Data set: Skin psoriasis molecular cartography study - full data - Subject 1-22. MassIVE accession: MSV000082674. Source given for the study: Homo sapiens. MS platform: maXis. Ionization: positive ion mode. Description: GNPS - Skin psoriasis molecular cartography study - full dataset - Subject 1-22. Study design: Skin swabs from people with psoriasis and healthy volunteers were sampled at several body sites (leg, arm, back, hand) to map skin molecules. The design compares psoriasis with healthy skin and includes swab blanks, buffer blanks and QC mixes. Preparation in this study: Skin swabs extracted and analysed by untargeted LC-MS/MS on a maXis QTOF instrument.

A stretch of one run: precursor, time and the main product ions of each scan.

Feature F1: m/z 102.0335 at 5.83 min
79.0169:85 88.0236:100 97.0281:32 100.0294:35

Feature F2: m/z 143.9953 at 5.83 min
79.0177:95 84.9568:70 88.0225:73 97.0065:60 100.0314:84 101.0899:33 102.0336:99 111.0416:100 122.0241:55 125.9911:73 127.0712:59 143.9948:58

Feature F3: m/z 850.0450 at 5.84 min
158.9644:42 192.8756:56 232.9150:50 233.9052:43 250.9104:35 299.9030:40 360.7782:37 394.9298:42 423.7639:40 479.1386:55 487.7275:55 494.7419:44 610.9260:57 672.8069:35 675.9819:42 804.1353:38 808.0011:100 808.9943:53

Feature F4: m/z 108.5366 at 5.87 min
105.0130:100 107.0189:79

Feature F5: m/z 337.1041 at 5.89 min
151.0988:21 161.1350:24 202.9515:16 223.0405:17 223.0969:21 235.1749:17 241.0184:16 259.8757:15 268.8580:13 278.8951:11 281.1106:14 311.1824:9 318.9489:14 319.2925:19 322.3163:11 331.2288:17 335.2310:14 337.1047:100

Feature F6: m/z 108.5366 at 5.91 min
87.0031:44 87.3613:13 90.9501:28 97.5161:67 98.5139:100 99.0793:12 100.2901:31 106.5259:31

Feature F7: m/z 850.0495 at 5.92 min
168.0385:41 300.9128:41 306.2503:43 308.0516:37 317.9554:53 338.9172:37 346.9424:45 360.9445:44 452.9665:56 487.2844:38 490.8190:37 536.7976:41 572.9583:36 675.9717:47 770.0991:55 807.9995:100 808.9908:38 820.6240:43

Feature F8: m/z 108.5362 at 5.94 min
87.0030:94 95.9521:80 96.0086:100 97.0281:65

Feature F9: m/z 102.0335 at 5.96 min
79.0164:73 88.0248:78 88.1248:10 89.0266:21 92.0093:32 97.0279:100

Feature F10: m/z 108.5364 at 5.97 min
88.0222:23 88.1976:8 95.5087:27 97.5135:32 98.0137:27 98.5113:100 98.6168:15 98.6800:5 100.3219:7

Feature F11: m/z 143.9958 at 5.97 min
84.9596:89 88.0250:56 101.0241:100 102.0377:97 102.0838:30 108.9131:77 123.9732:49 125.9867:55 126.0090:67

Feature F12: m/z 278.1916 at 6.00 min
80.9468:100 149.0227:68 167.9252:36 193.0470:53 213.0197:42 216.9664:83 222.8951:54 224.1322:61 233.1407:58 236.0507:42 259.1136:47 262.0145:54 267.1332:76 278.1916:58

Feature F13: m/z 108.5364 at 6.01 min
77.9961:60 89.5037:17 97.5154:59 98.5117:100 106.0341:50 107.0210:54

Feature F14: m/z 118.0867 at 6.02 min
107.5151:17 118.0871:100

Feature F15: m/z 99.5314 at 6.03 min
79.0159:37 88.0222:100 90.5241:42 96.5138:58 97.0281:56 99.5304:100

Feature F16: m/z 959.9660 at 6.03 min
129.0532:18 281.1271:18 312.9698:19 332.1876:23 396.8206:22 464.9164:16 506.3413:17 521.1428:20 533.3303:25 536.8483:22 560.7000:17 657.8140:20 660.8513:17 688.5533:17 854.7940:21 866.9905:17 875.3401:25 959.9663:100

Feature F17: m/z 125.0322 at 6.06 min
84.9625:60 90.0179:100 103.0644:87

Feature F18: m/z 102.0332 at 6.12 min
79.0170:39 84.9625:41 88.0222:62 88.0558:11 97.0295:100 98.0294:70

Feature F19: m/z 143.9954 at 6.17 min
84.9588:84 100.0314:62 102.0356:100 111.0388:67 121.9649:44 133.0287:62

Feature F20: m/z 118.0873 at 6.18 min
108.0166:18 111.9043:17 118.0868:100

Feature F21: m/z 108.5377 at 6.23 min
87.0038:37 89.5018:43 89.9386:16 98.5131:100

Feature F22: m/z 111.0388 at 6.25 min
74.9710:54 87.0476:49 87.0661:27 88.0237:81 90.0952:27 96.0106:85 97.0288:100 98.0077:79 100.0325:93

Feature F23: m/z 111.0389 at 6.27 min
79.0159:41 87.0038:96 88.0252:100 96.0067:46 98.0176:50 99.0120:13 99.0298:46 99.8585:9 100.0076:52 100.0326:59 100.9401:30 102.0276:54 106.0115:8 107.1136:43 109.0169:50

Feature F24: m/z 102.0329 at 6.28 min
79.0201:59 88.0213:100 91.0299:62 97.0304:61 98.0235:59

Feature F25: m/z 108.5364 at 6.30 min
96.0086:98 98.0147:100 100.1209:38

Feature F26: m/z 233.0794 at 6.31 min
97.9900:45 114.9318:19 189.1145:51 199.0759:52 213.9257:38 214.0333:25 217.1097:42 233.0824:100

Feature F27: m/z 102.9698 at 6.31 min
79.0212:46 81.0146:44 88.0229:100 90.0254:38 91.0222:36 97.0284:41 100.0314:39

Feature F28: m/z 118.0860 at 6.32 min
117.9953:7 118.0877:100 118.1076:13 118.5293:18

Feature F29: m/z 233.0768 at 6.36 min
105.0334:28 125.0335:41 201.1345:31 210.9559:21 217.1098:29 229.0299:36 233.0772:100

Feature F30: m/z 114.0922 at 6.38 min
113.7902:17 114.0905:100

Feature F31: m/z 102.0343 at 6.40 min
79.0175:83 81.0666:55 88.0230:76 91.0241:35 97.0311:100

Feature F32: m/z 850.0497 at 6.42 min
236.9586:41 315.1860:43 318.9133:42 357.9557:42 376.9083:51 446.8315:43 451.9771:49 491.8326:44 521.0613:49 603.0850:44 645.7707:47 655.9760:50 677.6943:44 716.9468:40 784.7435:45 808.0231:90 808.9857:100 850.0433:41

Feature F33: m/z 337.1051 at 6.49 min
80.9467:55 98.9863:61 158.9594:45 161.0163:46 189.1227:28 204.8362:33 259.0845:37 279.0211:23 282.0511:42 295.9399:12 315.1399:35 335.0560:40 335.1288:58 337.1011:100

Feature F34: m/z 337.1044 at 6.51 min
151.1011:37 152.9615:89 161.0087:71 204.9244:74 205.0667:70 207.1015:50 210.9095:100 212.9208:74 216.0623:83 251.1119:51 267.0906:61 280.9337:76 291.1272:49 297.1106:51 311.8979:55 331.3437:16

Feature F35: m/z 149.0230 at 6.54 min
113.9620:40 126.0224:52 130.9754:49 149.0207:100

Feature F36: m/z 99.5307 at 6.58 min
88.0217:100 90.5263:44

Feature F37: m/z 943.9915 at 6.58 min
140.0694:24 156.0431:16 364.8227:17 367.9010:10 604.6731:15 625.7616:21 668.7043:13 671.1021:14 675.2077:14 676.8876:11 736.7019:11 738.0839:12 752.9673:13 763.3510:11 829.0289:12 846.7119:11 941.3686:15 943.9924:100

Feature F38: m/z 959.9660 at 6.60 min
323.8886:21 434.1978:41 470.7214:29 522.6691:27 635.6866:24 638.6372:30 671.4160:34 771.9210:29 828.0844:29 840.9828:21 859.2933:23 872.1380:21 889.5609:23 895.7557:21 910.6981:47 942.9242:38 957.9948:20 959.9681:100

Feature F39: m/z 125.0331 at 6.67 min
81.0720:94 83.0620:72 84.9570:66 90.0198:100 101.0300:71 104.9356:15

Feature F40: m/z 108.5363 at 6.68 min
89.0097:56 97.5164:56 98.5153:100 100.5072:40 107.0210:47

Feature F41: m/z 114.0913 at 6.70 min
97.0633:39 114.0903:100

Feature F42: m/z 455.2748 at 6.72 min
92.9574:5 132.9874:7 150.0302:6 195.1739:12 245.0065:13 292.2170:19 308.1211:14 314.8328:16 332.8435:4 348.0316:6 352.8435:9 358.1284:11 385.1226:10 399.1602:13 417.2697:9 426.8427:12 435.1297:10 455.2778:100

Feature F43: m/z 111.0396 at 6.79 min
87.0031:58 88.0195:100 90.0104:74 96.0126:62 97.0125:92 99.0111:79 107.0231:91

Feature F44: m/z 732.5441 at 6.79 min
89.0611:76 133.0862:41 169.1917:26 177.1130:17 331.8473:15 337.1155:23 415.2667:25 418.8800:17 458.7009:19 526.0195:16 528.0139:15 534.4285:21 560.2109:19 607.8251:17 715.5204:19 727.7236:16 730.3914:17 732.5386:100

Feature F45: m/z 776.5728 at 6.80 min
89.0736:56 96.9244:54 133.0838:35 210.0733:35 210.9213:31 312.6641:44 380.8437:40 390.8362:39 390.8794:36 408.8504:36 473.7671:42 501.1748:37 545.7659:37 575.9699:32 644.6296:32 747.7393:29 754.7465:30 776.5757:100

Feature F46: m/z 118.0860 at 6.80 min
107.9464:16 110.8030:18 118.0860:100

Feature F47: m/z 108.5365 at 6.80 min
97.5144:52 98.4393:30 98.4787:17 98.5101:100 99.0116:46 99.5132:57

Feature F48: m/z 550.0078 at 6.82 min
133.9683:24 241.9669:21 245.9350:25 297.8825:26 313.9520:21 318.9276:22 336.8564:20 369.9360:27 393.7696:27 425.1078:21 492.1767:30 498.9876:25 504.7772:24 526.9918:100 529.0102:23 531.5234:39 539.0110:22 540.5260:23

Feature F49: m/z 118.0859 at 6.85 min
107.7482:18 115.4994:16 118.0863:100

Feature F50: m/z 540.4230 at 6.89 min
93.0092:56 123.1202:56 132.9921:81 133.0654:55 206.8956:62 226.9886:59 238.9242:52 251.1467:60 284.2624:55 321.9380:47 336.8817:43 340.3209:100 389.1792:59 440.1247:81 442.9527:46 500.1870:44 507.4916:66 509.4910:44

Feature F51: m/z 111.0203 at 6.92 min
87.0031:100 95.9288:26 96.0106:64 99.0120:73 100.0155:83

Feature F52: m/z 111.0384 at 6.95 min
79.0212:87 87.0057:96 88.0229:100 90.0386:40 96.0082:76 97.0286:69 97.0457:32 98.0254:67 99.0153:82 100.0314:57 108.9733:32 109.0200:99 111.0396:14

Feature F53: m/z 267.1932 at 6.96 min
97.0986:27 131.0869:18 193.9705:14 212.1413:25 235.1230:14 239.8562:19 249.2035:23 264.0262:18 267.1939:100

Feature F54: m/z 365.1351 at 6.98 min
111.1172:61 141.0546:5 145.1209:12 158.9696:41 177.0548:32 223.0614:18 226.9528:41 248.9747:28 249.1473:44 276.9731:22 300.8785:52 319.0875:28 325.8523:51 331.1923:38 344.1048:29 344.8907:42 365.1320:100

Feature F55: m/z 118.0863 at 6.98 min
117.9652:9 118.0532:12 118.0855:100

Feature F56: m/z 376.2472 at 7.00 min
202.1113:41 215.1372:24 226.7761:6 261.9469:29 307.0024:19 315.2284:25 319.2898:28 327.1202:19 333.9111:23 343.2165:38 352.9373:27 353.8380:26 359.0625:37 360.8200:27 376.2495:100

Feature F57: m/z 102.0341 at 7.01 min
88.0236:98 91.0261:100 97.0280:92 100.0374:81

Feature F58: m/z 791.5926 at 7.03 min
226.9527:59 252.8920:42 254.9892:52 323.1376:51 329.2449:51 460.1409:41 483.1637:42 491.1142:49 493.1649:41 590.7484:60 633.8683:53 655.8883:42 674.6546:41 706.7419:44 752.3504:49 757.0526:52 773.5952:40 791.5859:100

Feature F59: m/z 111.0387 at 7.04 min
87.0019:53 88.0210:93 91.0450:9 96.0106:51 97.0301:59 99.0136:100 99.9519:33 100.0314:34 105.0069:22 106.0156:55 107.0148:51 109.0397:57

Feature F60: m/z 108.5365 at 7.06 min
87.0012:33 98.0196:35 98.2244:15 98.5112:100 98.5458:35 98.8203:15 98.9626:25 100.4116:8 105.4290:20 106.5362:34

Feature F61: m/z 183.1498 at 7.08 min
84.9607:13 97.9696:36 99.1189:44 114.9596:50 117.9781:41 141.9579:100 159.9706:60 177.9765:36

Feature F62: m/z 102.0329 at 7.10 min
79.0169:56 88.0248:52 95.0294:64 97.0295:100 102.0336:53

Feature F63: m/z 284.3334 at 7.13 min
80.9467:20 90.9786:20 156.9906:17 201.1233:38 214.1178:34 238.0678:14 242.2421:23 243.2487:24 263.9875:18 264.2557:29 267.1201:26 271.2330:21 284.3311:100

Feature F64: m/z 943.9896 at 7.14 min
304.1287:33 354.9534:26 384.7255:21 435.3420:23 465.1698:21 474.7413:24 500.6633:26 571.7983:24 599.6680:23 611.1038:23 713.0456:30 716.6120:21 894.8401:25 899.7350:22 899.9736:27 932.6545:25 941.5944:24 943.9865:100

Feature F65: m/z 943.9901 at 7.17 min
291.8813:33 337.1047:32 420.1465:24 479.2916:27 526.8864:22 541.4741:25 559.3033:26 576.6430:23 640.9204:35 654.9167:24 690.0676:31 701.8255:25 708.9904:21 757.7480:25 827.9990:23 847.0359:22 941.5760:24 943.9887:100

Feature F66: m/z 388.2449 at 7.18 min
95.0450:15 148.1057:13 166.1242:4 176.1117:13 194.9410:11 214.0627:10 216.0977:14 241.1729:8 261.1883:11 273.8619:9 274.1548:12 276.1274:8 277.1153:8 281.7744:5 286.8393:19 306.9468:11 328.2215:10 388.2471:100

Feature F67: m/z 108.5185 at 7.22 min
87.0049:23 90.9521:15 97.5165:53 98.5092:100 99.2080:15 99.3209:5

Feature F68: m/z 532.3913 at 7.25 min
176.1381:34 206.9645:14 247.0650:29 273.9574:25 277.7047:13 303.1380:23 315.3521:3 349.1755:17 369.3781:3 432.7742:33 451.0819:25 455.9972:23 485.3384:16 496.1144:27 510.9914:18 515.7975:19 532.3921:100

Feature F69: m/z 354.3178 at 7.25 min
99.0636:54 132.0539:45 135.8456:51 141.1089:34 189.0191:29 216.9255:47 218.9240:36 254.1457:53 284.9301:56 303.1848:39 313.2938:35 321.1790:17 331.3016:35 332.3148:41 333.2541:32 338.3688:33 349.3130:17 354.3171:100

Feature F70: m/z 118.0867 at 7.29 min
88.9648:20 118.0858:100

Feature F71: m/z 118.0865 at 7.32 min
99.5112:23 118.0870:100

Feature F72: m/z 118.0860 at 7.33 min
107.5172:20 118.0869:100

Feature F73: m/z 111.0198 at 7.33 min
87.0012:18 88.0222:56 91.0203:85 96.0057:72 99.0130:100 100.0295:38 100.9402:27 101.0101:91 103.0664:42 111.0187:72

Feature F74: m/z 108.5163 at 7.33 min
90.9464:100 96.0106:85 98.0147:96
